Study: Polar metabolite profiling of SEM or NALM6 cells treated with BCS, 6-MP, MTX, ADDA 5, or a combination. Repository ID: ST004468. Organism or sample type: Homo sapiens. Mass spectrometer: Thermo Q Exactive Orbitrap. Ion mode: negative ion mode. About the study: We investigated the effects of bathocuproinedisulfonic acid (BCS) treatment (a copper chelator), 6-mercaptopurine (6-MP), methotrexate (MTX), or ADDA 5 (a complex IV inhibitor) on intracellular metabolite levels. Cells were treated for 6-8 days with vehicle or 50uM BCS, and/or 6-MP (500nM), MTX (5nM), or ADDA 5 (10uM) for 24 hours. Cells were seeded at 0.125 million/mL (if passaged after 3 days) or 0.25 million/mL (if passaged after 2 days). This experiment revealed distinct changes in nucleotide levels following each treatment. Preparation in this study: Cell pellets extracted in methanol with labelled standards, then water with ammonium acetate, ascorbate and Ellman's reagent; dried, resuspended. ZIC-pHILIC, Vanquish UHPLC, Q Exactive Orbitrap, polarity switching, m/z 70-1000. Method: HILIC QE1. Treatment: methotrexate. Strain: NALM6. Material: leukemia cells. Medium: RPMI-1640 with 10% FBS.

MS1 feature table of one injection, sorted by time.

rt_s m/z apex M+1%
495 330.047 4.6e5 -
495 428.969 4.5e5 -
495 342.058 4.4e5 -
497 245.031 1.2e6 -
497 293.177 5.0e5 -
497 111.009 7.0e6 -
497 165.041 6.5e6 -
497 128.035 6.2e6 -
497 253.002 5.2e6 -
497 353.993 4.6e6 3
497 385.063 3.2e6 -
497 209.031 3.0e6 -
497 303.466 2.7e6 20
497 277.057 2.7e6 -
497 327.048 2.6e6 -
497 305.052 2.3e6 -
497 189.004 2.2e6 -
497 432.061 1.9e6 21
497 233.030 1.7e6 -
497 86.001 1.7e6 -
497 231.062 1.7e6 -
497 259.985 1.5e6 -
497 365.037 1.4e6 -
497 321.047 1.3e6 -
497 110.025 1.2e6 -
497 349.042 1.2e6 -
497 229.977 1.1e6 -
497 258.985 1.1e6 -
497 323.063 1.0e6 -
497 337.089 1.0e6 -
497 475.067 1.0e6 -
497 293.052 1.0e6 -
497 382.966 9.9e5 -
497 229.036 8.5e5 -
497 259.978 8.3e5 -
497 348.058 8.3e5 -
497 303.037 7.7e5 -
497 249.026 7.3e5 -
497 476.051 6.9e5 4
497 292.068 6.9e5 -
497 229.986 6.8e5 -
497 334.077 6.4e5 -
497 397.110 6.1e5 5
497 459.088 5.6e5 -
497 337.042 4.6e5 -
499 351.080 9.1e5 -
499 339.058 5.7e5 -
505 260.993 9.1e5 -
507 175.032 5.8e6 -
508 131.046 2.0e6 -
508 244.059 1.5e6 -
508 138.986 5.6e5 -
508 322.050 5.5e5 -
508 233.067 4.7e5 -
508 224.044 4.5e5 -
513 249.062 7.2e6 9
513 99.009 7.0e6 -
513 209.031 5.9e6 -
513 173.009 5.8e6 -
513 213.982 5.4e6 -
513 373.040 5.1e6 -
513 385.063 4.9e6 12
513 305.052 4.7e6 11
513 112.988 4.4e6 -
513 85.030 4.0e6 -
513 113.025 3.9e6 -
513 247.046 3.8e6 12
513 244.059 3.5e6 -
513 154.015 3.4e6 -
513 321.047 3.3e6 11
513 229.977 3.2e6 -
513 104.035 3.0e6 -
513 152.060 3.0e6 -
513 163.025 2.6e6 -
513 261.073 2.0e6 13
513 358.091 2.0e6 17
513 327.048 1.8e6 13
513 320.063 1.7e6 14
513 329.112 1.6e6 -
513 145.062 1.4e6 -
513 292.068 1.2e6 -
513 255.063 1.2e6 -
513 339.058 9.9e5 -
513 319.079 9.0e5 -
513 109.041 8.9e5 -
513 185.987 8.5e5 -
513 365.037 8.1e5 24
513 259.977 8.0e5 -
513 265.057 7.8e5 -
513 349.042 7.6e5 -
513 245.031 7.6e5 -
513 140.035 6.7e5 -
513 229.986 6.6e5 -
513 153.020 6.4e5 -
513 222.044 6.3e5 -
513 303.466 6.3e5 -
513 570.998 6.1e5 -
513 287.042 6.0e5 -
513 251.041 5.9e5 -
513 353.993 5.9e5 -
513 295.068 5.7e5 -
513 231.051 5.6e5 -
513 262.057 5.4e5 -
513 334.076 5.3e5 -
513 322.079 5.3e5 -
513 293.176 5.2e5 -
513 228.064 5.2e5 -
513 291.073 5.1e5 -
513 242.068 4.8e5 -
513 73.030 4.7e5 -
513 167.989 4.7e5 -
514 253.002 1.2e6 -
514 234.992 8.1e5 -
515 573.031 4.6e6 22
515 359.043 4.6e6 12
515 550.119 3.9e6 16
515 381.982 3.8e6 -
515 391.033 2.6e6 14
515 374.042 2.5e6 -
515 406.009 2.3e6 11
515 331.072 2.2e6 -
515 344.060 2.2e6 12
515 393.049 2.0e6 -
515 413.067 1.9e6 -
515 335.017 1.4e6 -
515 409.044 1.4e6 -
515 358.047 1.3e6 -
515 259.985 1.2e6 -
515 390.082 1.2e6 -
515 337.090 1.0e6 -
515 374.086 1.0e6 -
515 255.233 8.9e5 22
515 392.053 8.5e5 -
515 607.940 8.4e5 33
515 382.966 8.2e5 -
515 390.037 8.0e5 -
515 389.035 8.0e5 -
515 568.129 8.0e5 5
515 505.145 7.8e5 10
515 327.034 7.6e5 -
515 317.032 7.2e5 -
515 427.055 7.2e5 -
515 580.066 7.0e5 10
515 278.999 6.8e5 -
515 347.043 6.6e5 -
515 405.068 6.6e5 -
515 259.046 6.4e5 -
515 391.088 5.8e5 -
515 272.089 5.8e5 -
515 408.048 5.5e5 -
515 124.988 5.4e5 -
515 229.036 5.1e5 -
515 390.049 4.8e5 -
515 283.265 4.8e5 -
515 563.949 4.7e5 -
515 489.070 4.7e5 -
515 432.062 4.6e5 -
515 389.085 4.5e5 -
515 408.060 4.5e5 -
515 261.062 4.3e5 -
518 244.059 4.0e6 -
518 74.025 2.4e6 -
519 375.038 6.9e6 -
519 396.999 4.5e6 17
519 305.052 4.1e6 -
519 175.017 3.6e6 -
519 247.046 2.9e6 -
519 335.017 2.1e6 -
519 409.044 2.1e6 -
519 175.035 1.8e6 -
519 374.042 1.7e6 -
519 393.049 1.6e6 12
519 409.100 1.4e6 -
519 262.018 1.3e6 -
519 258.985 1.3e6 -
519 353.009 1.0e6 4
519 315.082 1.0e6 -
519 146.040 9.8e5 -
519 363.038 8.5e5 -
519 580.066 8.2e5 -
519 426.938 8.0e5 -
519 427.055 7.6e5 -
519 253.003 7.5e5 -
519 278.999 6.6e5 -
519 276.073 6.6e5 -
519 201.021 5.9e5 -
519 347.043 5.5e5 -
519 234.992 5.5e5 -
519 232.925 5.3e5 -
519 262.057 5.3e5 -
519 333.028 5.2e5 -
519 175.037 5.0e5 -
519 147.043 5.0e5 -
519 200.998 5.0e5 -
519 361.023 4.8e5 -
519 283.265 4.3e5 -
521 214.049 5.9e6 -
521 154.999 5.2e6 -
521 165.041 5.2e6 -
521 169.992 4.9e6 -
